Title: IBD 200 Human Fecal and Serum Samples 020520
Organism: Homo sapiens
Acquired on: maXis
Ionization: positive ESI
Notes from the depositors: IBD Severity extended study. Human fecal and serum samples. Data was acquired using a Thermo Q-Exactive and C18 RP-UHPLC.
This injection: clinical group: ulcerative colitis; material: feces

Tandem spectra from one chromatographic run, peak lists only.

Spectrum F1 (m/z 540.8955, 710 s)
83.061: 8
121.060: 8
123.040: 11
193.079: 10
197.078: 8
200.952: 100
216.922: 12
223.091: 7
226.947: 13
235.132: 8
253.105: 7
293.096: 8
336.925: 33
404.911: 8
538.340: 7
539.215: 7
539.274: 15
539.324: 10

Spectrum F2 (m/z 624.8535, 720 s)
90.976: 6
123.040: 4
158.965: 5
200.949: 5
216.923: 11
226.949: 17
393.970: 4
475.997: 4
477.987: 4
540.011: 10
558.017: 4
622.027: 100
623.030: 20

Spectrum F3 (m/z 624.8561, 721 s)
158.962: 7
200.950: 6
216.921: 8
226.951: 16
477.993: 4
540.005: 12
558.017: 5
622.028: 100
623.029: 14

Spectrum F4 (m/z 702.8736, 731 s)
90.975: 10
153.050: 7
158.962: 15
193.081: 5
200.947: 9
211.090: 5
216.923: 6
226.949: 100
227.955: 5
228.953: 6
237.109: 6
253.114: 6
294.938: 7
362.923: 18
385.179: 6
430.915: 9
699.620: 6
700.626: 5

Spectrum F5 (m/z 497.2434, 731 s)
90.976: 100
121.061: 9
123.041: 25
137.056: 11
158.963: 71
164.075: 6
177.086: 12
181.047: 8
181.083: 6
184.885: 8
211.091: 8
223.092: 7
226.949: 37
233.112: 6
265.107: 7
293.166: 10
351.176: 8
495.333: 7

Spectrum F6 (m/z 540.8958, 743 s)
123.040: 6
137.054: 7
181.085: 6
197.074: 6
200.951: 100
201.956: 4
209.076: 4
216.922: 5
218.917: 5
226.948: 8
237.108: 6
251.132: 5
253.106: 6
265.105: 5
295.149: 9
336.925: 15
538.258: 7
539.277: 10

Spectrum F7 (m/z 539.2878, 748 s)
64.976: 15
90.975: 12
123.041: 22
163.069: 9
181.081: 15
200.951: 100
225.070: 9
237.105: 19
251.127: 9
256.258: 15
277.137: 11
282.276: 9
284.289: 14
291.152: 9
311.297: 12
323.139: 9
336.927: 12
537.262: 13

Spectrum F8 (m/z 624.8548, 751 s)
158.964: 5
200.947: 6
216.922: 11
226.950: 21
237.107: 4
477.989: 4
540.000: 9
622.029: 100
623.031: 22

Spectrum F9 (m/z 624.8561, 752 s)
123.041: 6
158.962: 6
216.922: 15
226.950: 24
540.009: 13
558.014: 5
622.028: 100
623.028: 17

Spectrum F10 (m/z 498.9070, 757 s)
83.058: 10
90.975: 69
103.011: 7
121.062: 18
123.041: 16
158.962: 100
164.083: 10
179.066: 8
181.080: 14
193.088: 6
205.082: 8
209.078: 8
223.097: 9
226.949: 29
235.129: 8
237.114: 10
295.114: 9
433.261: 7

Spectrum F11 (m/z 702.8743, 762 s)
158.960: 9
200.950: 12
226.950: 96
227.956: 6
294.937: 20
311.141: 6
325.175: 8
362.925: 100
363.934: 7
423.196: 9
430.911: 99
498.897: 10
566.884: 11
699.358: 6
699.647: 10
700.620: 13
701.285: 6
701.330: 9

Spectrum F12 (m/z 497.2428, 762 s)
80.946: 9
90.975: 100
111.000: 7
123.040: 25
137.057: 8
158.963: 87
163.072: 14
193.080: 7
195.104: 6
197.075: 11
223.099: 8
226.949: 70
237.106: 14
253.107: 6
253.140: 9
307.147: 9
339.172: 6
495.261: 8

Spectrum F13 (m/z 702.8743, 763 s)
90.975: 8
132.983: 5
158.963: 17
179.062: 5
200.950: 5
216.918: 7
226.950: 100
227.955: 4
271.109: 4
294.940: 9
362.927: 29
423.204: 5
430.910: 5
699.598: 8

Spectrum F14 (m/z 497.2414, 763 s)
90.975: 77
123.040: 19
158.963: 100
197.078: 7
226.951: 52
235.129: 8
237.105: 13
238.115: 5
251.086: 11
251.124: 5
265.103: 5
291.155: 5
294.141: 5
307.114: 7
325.160: 6
413.166: 6
494.216: 5
495.220: 6

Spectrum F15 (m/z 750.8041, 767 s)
123.041: 9
125.022: 7
137.056: 13
158.962: 23
216.922: 35
218.915: 15
223.093: 6
226.951: 100
237.114: 6
242.854: 8
249.102: 8
253.106: 8
265.105: 8
311.150: 7
312.147: 6
352.903: 11
412.856: 9
420.892: 7

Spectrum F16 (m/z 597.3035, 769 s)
64.977: 8
90.976: 16
123.039: 15
137.055: 16
158.963: 22
181.082: 11
190.921: 9
197.076: 8
200.951: 100
205.085: 7
226.952: 44
237.108: 9
251.124: 10
283.114: 7
295.151: 18
351.176: 9
595.316: 9
597.307: 12

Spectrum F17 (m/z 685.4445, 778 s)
90.976: 3
123.041: 4
158.963: 7
165.055: 2
179.066: 3
195.101: 5
197.076: 2
200.951: 4
216.923: 16
218.920: 4
226.951: 17
237.072: 3
276.952: 2
336.926: 2
352.903: 3
627.562: 2
683.635: 6
685.438: 100

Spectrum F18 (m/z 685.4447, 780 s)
80.948: 2
90.975: 3
123.040: 3
158.962: 3
163.071: 1
181.079: 2
200.951: 2
216.919: 10
217.930: 2
218.918: 4
221.107: 2
226.950: 14
341.164: 2
378.912: 1
393.189: 1
412.849: 2
683.624: 4
685.435: 100

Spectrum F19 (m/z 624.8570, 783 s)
158.962: 5
200.949: 9
216.920: 13
226.951: 24
237.115: 4
477.990: 6
540.009: 15
558.012: 5
622.030: 100
623.034: 19

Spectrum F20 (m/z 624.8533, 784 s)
90.975: 4
158.963: 7
200.951: 8
216.923: 6
226.951: 20
393.973: 4
540.010: 11
622.028: 100
623.033: 18

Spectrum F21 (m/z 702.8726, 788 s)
90.976: 5
158.962: 13
226.950: 100
227.954: 6
294.936: 5
362.926: 27
430.914: 6

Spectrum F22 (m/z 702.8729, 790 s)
158.962: 13
226.950: 100
294.936: 6
362.924: 16
430.912: 5

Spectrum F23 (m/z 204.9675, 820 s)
55.935: 11
72.937: 30
74.932: 15
84.935: 14
84.959: 100
89.939: 11
97.967: 16
100.933: 9
111.042: 9
115.960: 13
115.976: 15
116.959: 17
118.941: 25
128.949: 21
130.961: 9
131.973: 20
143.968: 11
145.019: 9
